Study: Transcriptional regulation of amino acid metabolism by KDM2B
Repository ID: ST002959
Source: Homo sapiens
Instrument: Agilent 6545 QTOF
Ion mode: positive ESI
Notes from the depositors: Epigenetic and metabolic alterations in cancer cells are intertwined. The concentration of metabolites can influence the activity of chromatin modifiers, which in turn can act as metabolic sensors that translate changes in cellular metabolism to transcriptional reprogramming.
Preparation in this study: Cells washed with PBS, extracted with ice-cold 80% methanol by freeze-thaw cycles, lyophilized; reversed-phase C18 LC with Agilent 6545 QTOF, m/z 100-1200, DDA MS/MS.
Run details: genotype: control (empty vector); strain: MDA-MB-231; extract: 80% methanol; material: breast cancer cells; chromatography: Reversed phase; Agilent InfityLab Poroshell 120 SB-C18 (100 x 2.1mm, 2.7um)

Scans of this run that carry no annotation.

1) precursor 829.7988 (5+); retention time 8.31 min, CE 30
peak_mz,Relative intensity
288.1175,20
316.1151,100
317.1153,14
369.1380,6
387.1523,60
388.1530,9
486.2189,7
640.2703,5
1001.8257,5
1002.1566,8
1002.5178,6
1016.5421,8
1017.0341,8
1035.2084,6
1035.5244,6
1058.5299,5
1058.8566,7
1059.2162,7
1081.5680,5
1090.8713,6
1091.2131,5
1105.5408,5
1108.8954,5
1114.9086,6
1115.2264,7
1115.5444,5
1138.5823,7
1148.2264,7
1153.8934,5
1171.5667,5
1176.9095,4
1195.6257,5
1209.9474,6
1210.2668,6
1210.6263,6
1502.7690,5

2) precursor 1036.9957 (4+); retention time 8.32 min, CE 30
peak_mz,Relative intensity
288.1171,18
316.1147,100
317.1187,13
369.1370,4
387.1519,73
388.1505,12
486.2170,10
640.2711,6
657.3016,8
1153.5586,5
1171.5663,5
1177.5604,6
1209.5880,5
1210.2666,5
1210.5861,6
1552.2758,4

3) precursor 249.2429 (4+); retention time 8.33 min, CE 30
peak_mz,Relative intensity
70.0489,4
140.1438,100
141.1467,9
161.0965,4
302.2794,11
302.7834,4
351.2939,4
358.3419,17
358.8456,7
464.4183,27
465.4275,7
576.5455,16
577.5439,6
603.5615,5

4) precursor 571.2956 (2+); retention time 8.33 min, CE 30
peak_mz,Relative intensity
86.0968,11
143.1187,18
156.1018,5
171.1131,6
175.1202,8
201.1247,100
202.1269,7
229.1177,69
230.1206,6
300.1568,30
425.2494,13
442.2792,40
443.2787,7
628.3492,44
629.3511,11
743.3623,47
744.3635,15
842.4365,22
843.4366,8
913.4690,24
914.4666,10

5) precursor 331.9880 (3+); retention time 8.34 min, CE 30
peak_mz,Relative intensity
98.9844,5
140.1438,100
141.1470,9
169.0867,9
371.8506,11
372.3470,5
427.9154,13
428.4120,7
464.4182,5
603.5488,19
604.5630,6
715.6730,19
716.6901,9
741.6917,4
742.6936,5

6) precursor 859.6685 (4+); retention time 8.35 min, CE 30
peak_mz,Relative intensity
245.0758,12
288.1177,20
316.1153,100
317.1195,13
387.1526,51
388.1522,9
661.2866,13
790.3352,12
912.4657,9
919.3788,16
920.3833,14
946.1496,11
946.4821,9
978.8311,8
984.1719,10
984.4920,25
984.8391,19
985.1661,10
1017.2195,10
1017.5255,17
1017.8427,13
1018.4506,22
1019.4395,13
1109.5610,7
1117.5215,16
1118.5204,11
1159.6036,18
1160.0933,19
1160.6140,12
1216.6272,9
1246.5671,17
1247.5699,12
1324.6780,9
1325.1947,8
1368.1687,9
1374.6337,10

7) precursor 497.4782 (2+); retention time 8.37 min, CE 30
peak_mz,Relative intensity
69.6513,20
140.1436,100
141.1469,9
393.1762,7
441.4156,8
497.4743,11
603.5460,11
715.6682,9
742.6852,25
743.7036,7
854.8121,35
855.8150,16
880.8210,5

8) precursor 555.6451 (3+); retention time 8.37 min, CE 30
peak_mz,Relative intensity
136.0758,96
157.0383,33
213.6494,38
215.4677,32
362.6791,43
489.7875,46
495.6168,83
495.9518,88
500.7740,34
501.2952,76
501.6254,64
501.9665,50
538.8233,48
555.6490,100
606.8502,52
620.3569,62
620.8555,75
1156.4634,40

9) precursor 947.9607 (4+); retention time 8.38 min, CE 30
peak_mz,Relative intensity
286.1010,5
288.1175,20
301.1501,11
316.1151,100
317.1199,13
387.1523,57
388.1518,9
700.3366,7
814.3873,9
943.4208,8
967.5120,6
1014.4471,10
1015.4626,7
1016.5578,6
1017.0627,5
1096.5327,8
1096.8721,6
1102.2150,7
1102.5455,11
1135.2351,6
1135.5603,5
1143.5112,8
1144.4951,7
1272.5450,14
1273.5314,11
1327.6635,6
1328.1692,8
1336.2046,6
1336.7100,6
1337.1729,6
1371.6338,10
1372.5934,10
1373.6068,6
1470.6915,5
1599.7224,5
1600.7457,6

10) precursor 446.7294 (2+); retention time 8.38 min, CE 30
peak_mz,Relative intensity
69.6354,12
86.0969,100
189.1241,5
591.2515,67
592.2601,16
704.3306,17
705.3401,5

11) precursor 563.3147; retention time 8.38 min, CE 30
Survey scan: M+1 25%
peak_mz,Relative intensity
129.1023,5
292.1248,7
349.1866,49
375.1641,6
393.1763,100
394.1765,9

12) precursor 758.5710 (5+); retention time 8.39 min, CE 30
peak_mz,Relative intensity
284.1255,7
286.1057,7
288.1173,22
298.1053,6
301.1512,15
316.1151,100
317.1184,9
369.1447,6
387.1519,44
388.1519,7
502.1796,5
700.3248,7
797.3584,7
814.3882,13
815.3723,7
943.4252,7
967.5093,7
996.1650,6
1001.8277,8
1002.1556,9
1002.5118,9
1014.4548,6
1016.5419,6
1017.0771,7
1035.1849,7
1035.5242,11
1035.8719,6
1058.2085,10
1058.5242,12
1059.2159,5
1081.5679,5
1090.8711,6
1091.2065,7
1091.5494,8
1143.5144,6
1271.1753,5

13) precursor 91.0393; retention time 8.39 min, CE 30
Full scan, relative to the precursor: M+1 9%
peak_mz,Relative intensity
59.0307,24
70.0661,8
72.0815,100
73.0466,14
77.0415,12

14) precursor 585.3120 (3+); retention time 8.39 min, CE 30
peak_mz,Relative intensity
121.3833,21
125.0713,41
125.9206,21
129.1023,60
131.1934,28
136.9502,22
137.8008,21
159.0755,51
161.0907,23
176.1068,42
177.0862,60
216.1352,29
221.1295,52
228.0983,100
242.1121,47
272.9287,22
317.1468,30
447.5749,30
552.9261,39
589.8472,73
674.6645,26
701.3947,36
817.7748,27
956.5355,38
1027.5748,27
1150.6664,39
1151.6666,41
1178.6735,58
1179.6720,49
1180.0179,32
1264.9233,32
1717.0990,29

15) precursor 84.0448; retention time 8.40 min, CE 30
peak_mz,Relative intensity
55.0551,4
56.0506,19
84.0453,100

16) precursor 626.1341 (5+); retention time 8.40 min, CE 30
peak_mz,Relative intensity
217.1362,56
235.0288,34
321.8864,26
394.1764,33
543.7681,30
573.7572,33
668.6057,44
668.8517,35
669.0978,39
676.8135,90
677.3148,43
701.1127,82
701.3593,58
729.6518,31
730.4001,35
734.0458,58
734.3854,100
740.8646,78
741.3621,80
786.4123,40
786.7470,30
823.4376,34
855.7803,30
883.9282,34
890.7974,37
891.1254,98
929.1358,34
1100.5723,33

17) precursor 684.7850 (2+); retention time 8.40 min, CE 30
peak_mz,Relative intensity
104.0531,24
130.0659,27
132.0811,18
133.0614,63
136.0756,63
159.0923,100
170.0607,8
186.0868,26
187.0883,13
188.0679,15
195.0392,8
212.0685,17
213.0519,31
214.1181,13
216.1134,23
229.0946,20
230.0775,47
233.0930,11
244.1076,49
246.0909,13
247.1043,72
251.1018,15
257.1255,17
279.0988,30
284.1015,11
301.1311,10
305.1154,8
317.1307,16
358.1495,10
361.1185,11
399.1289,14
416.1571,16
432.1523,14
470.2424,9
473.1768,8
595.2233,12

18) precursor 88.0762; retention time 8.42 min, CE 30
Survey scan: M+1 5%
peak_mz,Relative intensity
56.0506,1
69.0706,2
69.9340,2
70.0661,26
72.9987,3
88.0761,100

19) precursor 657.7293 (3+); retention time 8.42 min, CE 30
peak_mz,Relative intensity
171.1131,34
199.1090,38
226.1183,22
233.1508,23
330.2052,35
677.9128,25
678.4171,15
713.4557,38
713.9608,19
756.9692,16
761.9607,13
762.4796,13
762.9591,12
770.9756,14
785.4877,22
785.9860,15
790.4817,16
798.9834,18
799.4951,46
799.9886,39
800.4839,18
807.4889,100
807.9895,85
808.4903,35
812.4958,40
812.9982,53
813.4822,23
821.4896,31
822.0005,21
822.4972,13
898.5446,14
899.0497,11
906.5622,12
907.0511,19
911.5580,14
912.0391,18

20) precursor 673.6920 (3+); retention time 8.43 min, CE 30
peak_mz,Relative intensity
147.0757,43
166.0483,33
172.1087,11
183.0768,50
185.0900,14
186.1234,49
200.1039,77
212.0999,11
213.0882,47
237.1343,16
262.1044,40
271.1414,11
308.1710,15
318.1886,12
336.2047,18
341.1465,15
359.1537,100
360.1636,14
393.1762,15
453.7448,11
458.2237,11
503.2810,12
546.7994,13
596.8242,12
599.3211,18
618.3541,13
632.3544,11
670.3637,23
769.4160,20
906.4846,24
1005.5658,28
1006.5645,23
1104.6353,26
1105.6458,22
1232.1229,11
1462.8082,17

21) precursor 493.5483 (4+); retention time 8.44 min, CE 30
peak_mz,Relative intensity
171.1130,40
199.1806,62
226.1181,63
415.2728,32
470.6391,31
470.9685,30
476.3064,33
565.8624,35
622.3989,37
623.4163,33
663.9246,37
664.4278,35
677.9124,85
678.4196,72
713.4578,85
713.9642,45
714.4529,34
727.4512,61
728.4570,35
749.4691,32
749.9558,29
761.9807,39
762.4797,38
762.9592,37
770.9770,30
771.9728,34
772.4613,44
799.4999,54
799.9933,61
807.4924,82
807.9895,100
808.4945,41
812.4994,56
812.9828,67
813.4887,42
821.4915,30

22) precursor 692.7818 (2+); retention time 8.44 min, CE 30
peak_mz,Relative intensity
130.0647,34
132.0815,16
133.0613,48
136.0759,49
143.0458,9
159.0925,100
160.0947,8
170.6237,8
186.0876,20
188.0679,15
212.0677,16
213.0494,29
214.1181,18
216.1141,23
229.0949,17
230.0777,55
244.1074,48
245.1125,12
247.1044,84
263.0689,13
279.0999,13
333.1214,8
358.1495,11
359.1415,8
393.1762,11
399.1289,13
416.1571,21
422.7237,8
426.1321,12
457.2207,9
567.1926,8
611.2122,12
767.4966,9
779.2663,9
1131.4022,8
1346.1680,8

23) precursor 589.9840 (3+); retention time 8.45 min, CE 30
peak_mz,Relative intensity
129.1023,58
132.0872,21
136.0623,29
149.6843,20
152.0961,20
159.0908,75
160.2466,22
171.0769,36
173.0917,24
189.0871,24
191.1031,46
201.1413,20
216.1322,22
221.1295,42
242.1121,100
287.2291,21
313.1512,38
422.4600,27
558.9182,23
580.8217,27
608.8543,27
821.1790,28
930.5613,34
1150.6664,35
1178.6735,58

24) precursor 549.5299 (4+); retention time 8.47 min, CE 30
peak_mz,Relative intensity
156.0759,46
214.2400,14
287.1506,23
288.2010,50
304.1773,40
334.1444,17
417.2462,39
425.2657,66
426.2656,23
454.7365,14
456.2486,15
488.2797,37
554.3098,57
555.3013,22
560.2740,18
594.2740,15
618.7918,18
625.3389,83
627.8093,64
636.3093,55
636.8119,36
641.8099,27
646.3523,38
665.3384,62
666.3487,24
682.3753,25
696.3829,48
783.3999,100
908.4551,19

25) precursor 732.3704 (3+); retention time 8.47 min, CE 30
peak_mz,Relative intensity
156.0759,12
193.0981,9
253.1674,8
287.1505,21
288.2010,11
304.1773,8
425.2657,23
454.7365,12
483.2432,9
550.3210,13
559.3193,12
618.7917,8
625.3400,21
627.7934,30
628.2913,32
628.8101,9
636.3063,32
636.8119,24
641.8099,10
646.3520,38
647.3509,12
665.3325,35
666.3487,17
682.3753,13
696.3829,24
697.3774,10
759.4336,20
760.4469,9
783.4072,100
784.4055,33
785.4302,11
896.4937,46
897.4922,22
965.4923,8
1271.6060,12
1299.6284,9

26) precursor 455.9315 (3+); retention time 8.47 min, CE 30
peak_mz,Relative intensity
94.4352,24
129.1023,90
132.1017,24
155.0820,28
163.5046,22
189.1044,51
211.6758,24
212.1029,56
217.0634,24
229.1047,21
260.1992,27
297.1905,62
325.1871,43
333.1041,30
485.0316,25
501.7959,26
509.8012,61
510.2928,26
518.8054,37
519.3101,28
561.3069,34
570.3058,43
575.3510,100
575.8487,48
626.8557,62
627.3472,64

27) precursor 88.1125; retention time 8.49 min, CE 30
peak_mz,Relative intensity
56.0506,4
69.0705,5
70.0661,100
72.9987,11

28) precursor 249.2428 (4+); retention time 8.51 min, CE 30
peak_mz,Relative intensity
140.1437,100
141.1468,10
161.0965,5
302.2792,13
358.3420,22
358.8451,9
464.4169,31
465.4248,7
490.4359,5
576.5455,18
577.5431,5
602.5627,4
603.5609,7

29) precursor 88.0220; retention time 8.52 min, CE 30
peak_mz,Relative intensity
69.0706,9
70.0661,100
72.9987,8

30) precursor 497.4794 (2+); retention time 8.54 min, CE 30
peak_mz,Relative intensity
70.0661,5
84.0812,4
140.1438,100
141.1469,5
441.4156,9
441.9174,7
497.4743,6
603.5460,10
715.6682,10
742.6890,21
743.6844,6
854.8177,31
855.8131,13
856.8263,6

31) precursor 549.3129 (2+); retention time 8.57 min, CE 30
peak_mz,Relative intensity
84.0812,16
86.0968,100
88.0401,11
90.0555,18
102.0551,9
124.0403,6
129.1023,18
136.0623,15
145.0611,7
155.0820,21
159.0756,10
170.0460,16
186.1237,13
187.0706,26
205.0808,68
215.1383,40
243.1334,23
254.1522,15
315.1687,8
369.1784,32
398.2757,10
428.2509,6
458.2244,42
509.3102,18
527.3145,20
571.3018,7
640.3936,18
681.3959,10
766.4692,9
780.4437,6
794.4714,22
795.4631,11
800.2295,7
855.4720,9
895.4557,7
977.2071,6

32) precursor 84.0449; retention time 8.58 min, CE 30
peak_mz,Relative intensity
55.0551,5
56.0502,18
84.0453,100

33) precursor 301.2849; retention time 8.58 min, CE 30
peak_mz,Relative intensity
57.0708,6
58.0659,100
140.1439,97
141.1470,14
179.1059,5
237.1829,6
245.2218,5

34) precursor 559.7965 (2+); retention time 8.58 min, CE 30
peak_mz,Relative intensity
77.8345,9
84.0812,37
86.0969,100
90.7173,11
129.1023,44
132.1020,65
136.0623,25
159.1136,12
172.0788,13
182.0378,9
189.1070,89
217.0998,23
231.1709,21
233.6577,9
260.2868,9
264.1040,10
287.0999,11
319.9562,11
414.2714,12
433.3562,10
517.1953,11
602.9979,9
603.1384,10
618.1063,10
771.3427,16
772.3392,12
789.3491,27
870.4261,14
871.4256,16
888.4070,13
1000.2642,12

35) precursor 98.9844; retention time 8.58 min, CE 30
peak_mz,Relative intensity
55.0551,1
58.0298,1
70.0661,1
71.0498,2
81.0706,1
83.0861,1
98.9844,100

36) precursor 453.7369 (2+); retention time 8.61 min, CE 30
peak_mz,Relative intensity
86.0968,100
90.0553,23
136.0623,6
203.1393,8
519.2764,4
591.2510,90
592.2580,22
704.3334,18
705.3224,6

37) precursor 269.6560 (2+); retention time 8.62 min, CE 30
peak_mz,Relative intensity
56.0506,50
57.0708,30
61.0116,22
63.6695,13
69.0706,39
72.1357,16
74.0607,34
83.0861,38
84.0812,49
85.0287,16
86.0969,89
97.1016,23
104.0534,78
109.0645,17
111.0442,15
117.9848,13
120.0811,38
121.1022,24
123.0802,38
125.0593,19
129.1025,100
136.0623,25
137.0658,23
149.0955,16
151.0748,14
153.0560,13
165.0906,58
169.0868,45
200.1413,17
205.1226,20
233.1166,16
251.1283,14
252.1037,63
258.1611,15
286.1564,16
360.1896,15

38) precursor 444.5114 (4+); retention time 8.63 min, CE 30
peak_mz,Relative intensity
127.0866,46
129.1023,67
130.0395,35
136.4303,34
143.7036,29
152.0570,97
156.5634,32
160.0428,31
279.8044,35
286.2206,34
426.0070,41
433.2621,40
511.6292,46
511.9586,42
535.9875,38
548.6596,57
548.9767,100
554.6566,58
554.9912,39
555.3262,40
632.6412,35

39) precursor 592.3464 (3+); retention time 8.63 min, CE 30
peak_mz,Relative intensity
128.6693,5
129.1023,15
136.0612,100
155.0819,7
258.9181,6
304.1773,6
381.3104,7
402.5770,6
407.8531,14
446.8842,12
447.8984,7
464.8918,14
548.6474,12
548.9767,8
554.6566,13
554.9912,24
560.9161,24
586.6671,9
587.0042,13
592.3524,46
735.9169,12
736.4285,15
750.4236,7

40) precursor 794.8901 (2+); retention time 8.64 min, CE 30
peak_mz,Relative intensity
120.0811,16
136.0768,59
177.0862,30
193.0956,14
287.1513,45
304.1773,31
347.1347,29
462.1656,14
513.7542,17
550.3211,23
568.7845,15
602.8013,14
627.3173,16
627.8076,100
628.3008,64
628.8101,16
636.3195,90
636.8110,78
641.3013,18
641.8099,38
642.3037,14
650.3136,21
665.3360,92
666.3488,29
682.3754,28
684.3577,23
684.8504,19
692.8582,43
693.3428,22
908.4552,27
909.4949,22
1079.5135,14
1136.5450,16
1271.6061,23
1299.5841,16
1300.6068,18
